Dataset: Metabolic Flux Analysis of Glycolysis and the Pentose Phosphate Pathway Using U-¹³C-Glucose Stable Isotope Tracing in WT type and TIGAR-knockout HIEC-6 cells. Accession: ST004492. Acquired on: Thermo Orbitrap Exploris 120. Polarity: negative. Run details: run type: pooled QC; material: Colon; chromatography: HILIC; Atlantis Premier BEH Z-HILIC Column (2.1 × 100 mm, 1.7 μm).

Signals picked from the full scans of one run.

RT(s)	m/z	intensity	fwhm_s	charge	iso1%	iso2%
341	978.760	5.4e4	3	-	-	-
341	891.775	5.2e4	3	-	-	-
341	459.791	4.7e4	3	-	-	-
341	448.799	4.6e4	4	-	-	-
341	708.777	4.2e4	4	-	-	-
341	828.733	4.0e4	4	-	-	-
341	904.724	3.9e4	3	-	-	-
341	940.767	3.7e4	3	-	-	-
341	540.826	3.3e4	6	-	-	-
341	698.727	3.0e4	8	-	-	-
341	742.332	2.8e4	3	-	-	-
341	926.710	2.7e4	5	-	-	-
341	547.758	2.6e4	2	-	-	-
341	692.718	2.6e4	7	-	-	-
341	920.592	2.6e4	3	-	-	-
341	520.831	2.4e4	4	-	-	-
341	496.885	2.4e4	6	-	-	-
341	437.809	2.3e4	3	-	-	-
341	519.769	2.3e4	4	-	-	-
341	744.809	2.2e4	3	-	-	-
341	686.834	2.2e4	3	-	-	-
341	720.712	2.1e4	6	2	53	-
342	498.849	7.7e4	5	-	-	-
342	798.665	6.5e4	7	-	-	-
342	776.685	6.5e4	5	-	-	-
342	842.787	5.8e4	3	-	-	-
342	456.803	5.4e4	5	-	-	-
342	1000.741	5.2e4	4	-	-	-
342	398.908	4.7e4	4	-	-	-
342	710.681	3.3e4	7	-	-	-
342	938.287	3.3e4	3	-	-	-
342	787.674	3.0e4	6	-	-	-
342	572.759	2.8e4	6	-	-	-
342	786.674	2.8e4	5	-	-	-
342	453.797	2.8e4	5	-	-	-
342	617.789	2.7e4	4	-	-	-
342	454.796	2.3e4	4	-	-	-
342	608.836	1.6e5	6	-	-	-
342	676.745	8.7e4	8	-	-	-
342	754.704	7.8e4	4	-	-	-
